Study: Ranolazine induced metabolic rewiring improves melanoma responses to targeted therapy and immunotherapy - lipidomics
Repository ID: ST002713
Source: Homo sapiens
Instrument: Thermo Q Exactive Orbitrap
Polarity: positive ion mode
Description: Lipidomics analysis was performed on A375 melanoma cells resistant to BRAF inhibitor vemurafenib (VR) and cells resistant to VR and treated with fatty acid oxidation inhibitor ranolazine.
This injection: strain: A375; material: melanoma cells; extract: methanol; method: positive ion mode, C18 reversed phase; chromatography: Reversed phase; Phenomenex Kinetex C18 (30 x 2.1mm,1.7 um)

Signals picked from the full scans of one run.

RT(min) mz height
2.29 418.2438 6.8e4
2.29 445.2337 6.6e4
2.29 302.1967 6.4e4
2.29 227.1645 6.4e4
2.29 213.1852 6.2e4
2.29 495.3289 6.1e4
2.29 171.1382 6.1e4
2.29 611.5360 5.7e4
2.29 313.1641 5.7e4
2.29 607.3807 4.9e4
2.29 212.1284 4.7e4
2.31 422.3266 3.8e5
2.31 1356.8016 3.3e5
2.31 190.0500 3.3e5
2.31 251.1279 1.8e5
2.31 447.2706 1.6e5
2.31 139.0391 1.3e5
2.31 530.3837 1.3e5
2.31 533.3091 1.2e5
2.31 493.3128 1.1e5
2.31 423.2706 1.1e5
2.31 535.3238 1.0e5
2.31 485.2721 1.0e5
2.31 181.0861 9.7e4
2.31 531.3290 9.4e4
2.31 237.1851 9.1e4
2.31 547.3239 9.1e4
2.31 513.3016 8.9e4
2.31 420.3325 8.8e4
2.31 223.1331 8.3e4
2.31 445.2551 8.2e4
2.31 511.3234 8.2e4
2.31 801.6747 8.0e4
2.31 341.1962 8.0e4
2.31 237.1488 7.7e4
2.31 561.3399 7.6e4
2.31 271.1541 7.5e4
2.31 559.3608 7.4e4
2.31 281.1749 7.1e4
2.31 455.2617 6.9e4
2.31 475.2664 6.9e4
2.31 199.1333 6.6e4
2.31 374.2175 6.5e4
2.31 219.1382 6.3e4
2.31 367.2109 6.2e4
2.31 535.3598 6.1e4
2.31 415.1944 5.7e4
2.31 169.1226 5.7e4
2.31 529.3142 5.7e4
2.31 221.1539 5.5e4
2.31 517.3493 5.4e4
2.31 163.1119 5.4e4
2.31 214.1440 5.3e4
2.31 151.0755 5.1e4
2.31 493.2765 5.1e4
2.31 292.1755 5.0e4
2.31 447.2345 4.8e4
2.33 388.3424 3.9e5
2.33 429.3694 2.4e5
2.33 301.2375 1.6e5
2.33 475.3020 1.3e5
2.33 129.0547 1.2e5
2.33 489.2816 1.1e5
2.33 241.1800 1.1e5
2.33 495.2920 1.0e5
2.33 392.2282 9.0e4
2.33 362.2174 8.7e4
2.33 295.1907 8.0e4
2.33 132.1426 8.0e4
2.33 269.1384 7.2e4
2.33 274.1651 6.8e4
2.33 297.2428 6.7e4
2.33 597.4867 6.7e4
2.33 369.1893 6.6e4
2.33 178.1228 6.2e4
2.33 304.1755 6.1e4
2.33 320.2074 5.8e4
2.33 155.0704 5.4e4
2.33 609.3606 5.2e4
2.33 555.3483 5.1e4
2.35 368.4257 2.0e5
2.35 477.2816 1.1e5
2.35 325.1632 7.4e4
2.35 359.2182 7.1e4
2.35 416.3743 7.1e4
2.37 385.2949 2.2e5
2.37 702.2140 2.2e5
2.37 399.3475 1.4e5
2.37 549.3390 1.0e5
2.37 419.2399 9.4e4
2.37 387.2902 8.5e4
2.37 147.1575 7.8e4
2.37 373.2337 7.1e4
2.37 507.3288 6.5e4
2.37 223.1697 6.5e4
2.37 561.4890 5.8e4
2.37 404.2647 5.4e4
2.37 466.2604 4.3e4
2.39 900.5604 1.9e5
2.39 437.4359 1.9e5
